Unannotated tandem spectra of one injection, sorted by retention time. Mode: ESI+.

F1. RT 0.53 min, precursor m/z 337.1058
# mz,relative abundance
134.028,3
155.096,4
157.041,3
184.070,4
185.132,5
201.124,4
212.952,4
214.926,3
221.100,3
239.100,4
245.962,3
266.022,3
299.974,5
308.883,4
326.082,3
326.878,5
337.103,100

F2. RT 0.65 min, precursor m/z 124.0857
# mz,relative abundance
79.046,9
80.053,8
102.943,7
109.052,6
118.011,7
119.003,11
124.086,100

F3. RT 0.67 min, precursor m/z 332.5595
# mz,relative abundance
105.033,3
106.031,4
119.037,3
123.056,18
136.063,20
137.067,4
147.058,3
149.032,3
149.061,100
150.035,3
150.059,3
151.050,3
216.027,2
225.152,3
232.078,3
239.243,3
241.049,4
262.932,3
264.039,4
271.116,4
272.922,4
293.161,4
330.197,3
330.913,3

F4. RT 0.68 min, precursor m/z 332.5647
# mz,relative abundance
89.060,2
105.028,3
116.992,3
123.038,2
123.056,15
136.004,2
136.061,11
140.000,3
141.163,3
149.059,100
150.062,7
151.067,4
164.084,3
211.198,3
232.090,3
250.941,2
266.913,2
271.042,3
287.926,2
287.999,2
296.996,2
311.190,2
327.959,2

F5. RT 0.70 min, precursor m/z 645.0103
# mz,relative abundance
174.988,30
190.973,22
203.989,21
237.038,32
282.977,31
304.050,29
325.128,32
342.937,18
355.874,29
356.853,23
365.136,30
375.967,27
380.933,18
480.031,28
512.025,20
524.085,19
535.568,29
536.443,22
556.002,33
598.096,19
599.420,20
645.004,100

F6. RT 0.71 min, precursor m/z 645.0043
# mz,relative abundance
83.020,32
142.023,61
149.062,39
298.991,32
333.262,33
336.823,35
337.096,53
338.108,44
348.427,40
349.123,40
354.972,39
356.023,58
380.930,30
395.963,54
409.355,44
411.772,44
455.997,28
547.618,46
558.908,28
565.020,42
574.444,44
642.263,47
643.003,28
645.011,100

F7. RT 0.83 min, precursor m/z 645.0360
# mz,relative abundance
160.051,63
179.003,42
382.876,79
385.967,60
388.986,47
396.841,100
423.050,67
429.853,37
430.923,49
444.959,49
473.029,42
485.466,56
495.592,49
496.900,42
510.146,40
547.028,37
578.105,58
586.448,47
605.232,42
617.941,56

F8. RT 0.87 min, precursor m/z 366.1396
# mz,relative abundance
109.099,76
156.075,55
163.147,73
191.108,73
193.122,100
197.015,48
201.000,64
203.870,82
205.807,48
230.043,70
239.148,70
247.073,91
258.085,61
283.122,52
297.021,64
297.186,79
311.230,58
319.163,64
321.217,88
326.984,58
337.205,82
339.076,48
341.237,64
347.176,73
366.136,100

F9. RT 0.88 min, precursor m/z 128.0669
# mz,relative abundance
113.009,100
128.068,91

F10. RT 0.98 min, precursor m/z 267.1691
# mz,relative abundance
77.039,3
89.109,3
120.078,6
122.037,4
123.045,4
137.062,39
139.062,4
146.973,4
170.942,4
179.070,8
179.102,5
180.113,5
198.960,6
215.020,4
216.072,6
222.148,4
235.006,5
239.903,3
246.036,5
247.095,6
250.144,37
251.157,8
267.170,100

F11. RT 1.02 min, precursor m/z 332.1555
# mz,relative abundance
76.021,4
97.030,4
105.033,13
123.059,2
132.099,4
136.063,7
136.935,4
142.084,4
149.028,5
149.061,100
150.063,12
177.006,5
197.015,3
205.040,4
239.114,4
246.091,5
246.965,3
251.141,5
258.946,4
265.006,3
270.991,3
272.916,3
280.022,4
282.106,4
287.102,3
289.998,3
302.952,3
325.903,4
330.179,5

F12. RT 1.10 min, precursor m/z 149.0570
# mz,relative abundance
97.987,4
98.989,6
102.014,6
105.031,17
122.018,5
138.039,3
140.988,5
143.950,5
149.060,100

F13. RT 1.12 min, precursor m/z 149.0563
# mz,relative abundance
98.020,6
105.033,39
115.983,5
122.015,7
125.009,7
126.979,6
130.056,7
132.004,9
137.021,5
149.060,100

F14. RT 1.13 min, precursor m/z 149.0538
# mz,relative abundance
95.052,18
105.034,100
131.001,15
132.005,54
139.038,21
141.053,24

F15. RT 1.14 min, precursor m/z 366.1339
# mz,relative abundance
135.113,78
140.064,54
179.002,63
186.044,49
272.965,59
277.063,51
290.033,61
294.017,44
297.000,63
299.045,83
300.977,66
306.947,51
309.156,63
326.919,44
337.209,71
337.909,100

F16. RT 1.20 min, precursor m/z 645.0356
# mz,relative abundance
215.034,49
302.041,100
302.840,49
331.214,56
333.170,54
337.023,56
337.101,59
395.998,59
396.922,49
418.966,41
428.855,51
430.985,49
491.679,76
497.057,71
499.459,59
504.845,39
507.142,46
509.915,44
529.361,51
529.825,54
553.857,49
561.077,63
584.909,49
597.567,63
602.022,73
604.080,51
609.827,63
642.966,73

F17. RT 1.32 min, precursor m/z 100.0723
# mz,relative abundance
94.960,15
97.975,8
100.076,100

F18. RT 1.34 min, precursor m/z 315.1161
# mz,relative abundance
105.033,12
149.060,100
150.063,12
246.925,2
270.972,2
313.054,3

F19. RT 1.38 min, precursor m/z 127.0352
# mz,relative abundance
80.052,31
81.034,30
84.962,100
102.953,27
102.967,25
108.045,26
109.066,17
124.049,29

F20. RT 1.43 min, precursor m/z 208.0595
# mz,relative abundance
105.035,4
108.053,3
123.048,3
134.060,5
134.093,3
144.047,5
148.041,4
156.074,3
161.067,3
161.887,3
162.055,100
163.055,8
177.054,3
180.989,2
184.949,3
184.969,2
186.968,3
190.049,25
196.119,3
201.940,2
203.022,2
208.058,28

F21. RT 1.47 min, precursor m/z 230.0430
# mz,relative abundance
88.953,7
89.940,7
105.035,6
137.992,5
149.026,6
153.054,11
160.993,6
163.038,5
183.029,7
184.931,7
215.018,6
225.033,6
230.042,100

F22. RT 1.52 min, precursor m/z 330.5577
# mz,relative abundance
103.050,5
105.036,4
127.079,6
149.030,5
149.060,100
162.055,25
175.023,4
184.041,10
189.987,4
190.018,10
190.054,8
205.100,5
208.059,20
210.051,5
220.038,10
225.089,8
226.163,4
228.061,7
236.017,5
238.226,6
245.067,4
256.033,4
259.075,4
262.021,6
263.083,4
263.164,4
275.026,10
275.937,6
276.038,6
280.914,5
282.036,14
283.031,4
300.033,9
304.984,5
311.292,6
311.968,4

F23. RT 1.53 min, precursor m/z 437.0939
# mz,relative abundance
105.033,8
162.055,12
163.078,7
189.016,7
204.050,8
204.975,5
230.044,100
231.050,12
240.045,7
246.910,5
254.038,5
264.012,6
268.052,7
271.071,6
273.248,8
277.026,9
283.059,6
337.093,7
349.072,5
360.016,14
389.031,5
391.049,8
408.062,5
411.842,6
417.914,5
425.508,5
435.271,8
435.522,8

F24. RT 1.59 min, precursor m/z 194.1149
# mz,relative abundance
133.051,8
135.042,15
162.061,9
170.968,8
187.960,11
194.116,100

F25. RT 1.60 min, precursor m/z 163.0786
# mz,relative abundance
117.051,67
121.048,67
134.062,100
135.080,67
139.933,79
139.979,76
140.041,57
141.058,57
149.033,81
160.043,64
163.075,79

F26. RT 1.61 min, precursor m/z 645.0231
# mz,relative abundance
160.999,78
201.001,50
245.934,61
260.045,69
264.000,58
282.031,53
297.334,78
320.926,78
320.995,72
324.918,64
338.097,100
362.895,92
380.464,53
387.859,58
391.948,67
398.884,47
406.997,89
418.074,72
419.907,78
423.219,53
423.962,61
448.533,64
452.954,67
465.033,89
475.936,47
479.886,64
486.479,56
493.857,78
493.987,56
513.078,67
540.009,50
561.111,50
609.959,64
623.009,69
641.497,83
643.227,50

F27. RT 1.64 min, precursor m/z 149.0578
# mz,relative abundance
84.960,4
102.014,4
104.004,3
105.034,14
114.971,4
118.034,4
122.023,3
130.009,3
132.006,3
133.924,5
149.060,100

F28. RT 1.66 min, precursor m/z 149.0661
# mz,relative abundance
88.012,20
99.007,30
105.036,100
116.005,23
120.007,33
124.933,21
132.005,22
134.069,22
135.035,38

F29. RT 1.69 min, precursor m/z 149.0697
# mz,relative abundance
98.019,33
105.016,26
105.034,100
117.959,30
122.017,79
126.017,25
132.000,25
135.046,28

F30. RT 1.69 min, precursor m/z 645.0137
# mz,relative abundance
176.955,61
214.890,45
296.862,53
327.134,100
328.996,45
337.100,45
340.153,61
350.973,97
354.197,42
358.403,74
398.463,71
431.953,71
435.437,71
440.979,95
441.752,63
483.936,82
493.160,68
511.261,82
511.938,61
516.544,45
518.875,61
536.904,66
544.634,58
552.969,53
562.954,63
567.082,50
579.793,50
603.195,53
618.847,89
621.166,66
622.260,42
638.732,47

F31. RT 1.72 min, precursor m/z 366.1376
# mz,relative abundance
120.984,28
152.982,29
163.042,19
182.997,31
215.021,27
218.022,29
227.003,31
241.986,35
264.042,25
267.001,41
267.142,27
280.890,24
282.058,35
282.924,29
302.954,32
308.902,24
326.190,24
329.054,22
340.904,26
357.231,20
359.240,19
363.254,25
366.141,100

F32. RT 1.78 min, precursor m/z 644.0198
# mz,relative abundance
150.063,8
168.010,6
187.065,10
218.980,9
226.917,6
229.925,8
253.996,8
288.922,7
304.847,5
324.915,10
333.203,5
368.018,7
368.054,9
374.102,7
387.871,6
389.968,8
390.923,10
403.900,7
416.423,8
420.372,7
481.665,8
485.892,9
486.505,6
501.443,8
523.485,8
542.247,6
545.430,6
574.850,6
584.802,5
599.082,5
606.883,8
626.994,7
640.085,5
641.492,6
644.014,100

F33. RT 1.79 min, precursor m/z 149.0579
# mz,relative abundance
105.033,26
106.036,10
122.017,12
132.059,6
149.059,100

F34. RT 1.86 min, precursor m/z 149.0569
# mz,relative abundance
77.039,56
97.994,40
98.019,96
104.009,100
105.033,92
128.002,50
131.087,31
132.983,40
140.952,40

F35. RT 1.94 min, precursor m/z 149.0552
# mz,relative abundance
102.060,4
105.033,27
122.019,6
124.024,5
130.959,5
149.059,100

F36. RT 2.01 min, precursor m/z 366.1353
# mz,relative abundance
157.973,38
186.986,23
236.116,30
246.720,18
246.905,31
282.914,16
283.036,25
298.103,24
300.084,17
303.200,21
308.974,24
319.202,22
329.092,24
331.273,38
347.197,22
349.161,20
351.651,27
355.067,23
366.138,100

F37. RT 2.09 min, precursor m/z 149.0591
# mz,relative abundance
90.904,4
105.036,34
106.993,4
107.023,7
108.994,4
114.951,4
115.041,8
126.997,4
130.049,4
130.087,9
132.007,13
137.987,8
138.029,7
139.015,5
140.158,3
149.059,100

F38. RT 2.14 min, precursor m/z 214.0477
# mz,relative abundance
84.958,5
125.847,11
125.989,18
143.996,7
149.060,10
161.132,5
162.002,7
173.013,6
177.063,6
184.231,5
198.983,8
207.013,6
214.047,100

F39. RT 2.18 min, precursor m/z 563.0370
# mz,relative abundance
156.013,6
189.041,6
190.029,6
195.022,5
217.049,7
227.026,6
233.032,8
247.063,7
266.031,6
271.032,24
293.013,100
294.013,15
294.058,4
295.015,23
310.172,5
310.954,6
311.023,11
365.015,5
367.960,7
373.217,4
398.793,5
400.869,6
413.047,4
426.921,6
435.525,7
439.157,5
446.444,6
446.890,6
452.414,5
485.544,6
488.525,10
490.195,5
499.988,6
505.051,6
512.144,5
555.971,7

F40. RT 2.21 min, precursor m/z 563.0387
# mz,relative abundance
170.078,6
172.954,7
191.033,8
230.016,6
240.021,7
253.176,8
254.957,8
255.067,6
261.980,6
269.937,6
271.029,16
275.207,9
288.868,8
290.864,6
292.953,8
293.014,100
293.100,6
294.024,13
303.035,8
311.025,6
327.992,7
334.051,9
336.164,12
346.989,6
387.028,7
423.511,9
429.023,7
432.112,6
437.043,6
439.187,12
443.965,11
462.948,7
468.369,8
477.572,8
486.389,6
515.232,6

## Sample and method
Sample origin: Homo sapiens
Mass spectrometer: impact
Sample: method: C18 reverse phase, ESI positive, Maxis Impact HD; clinical group: healthy; extract: ethanol-water (9:1); time: day 0; material: feces
Study: Malawi Legume Study
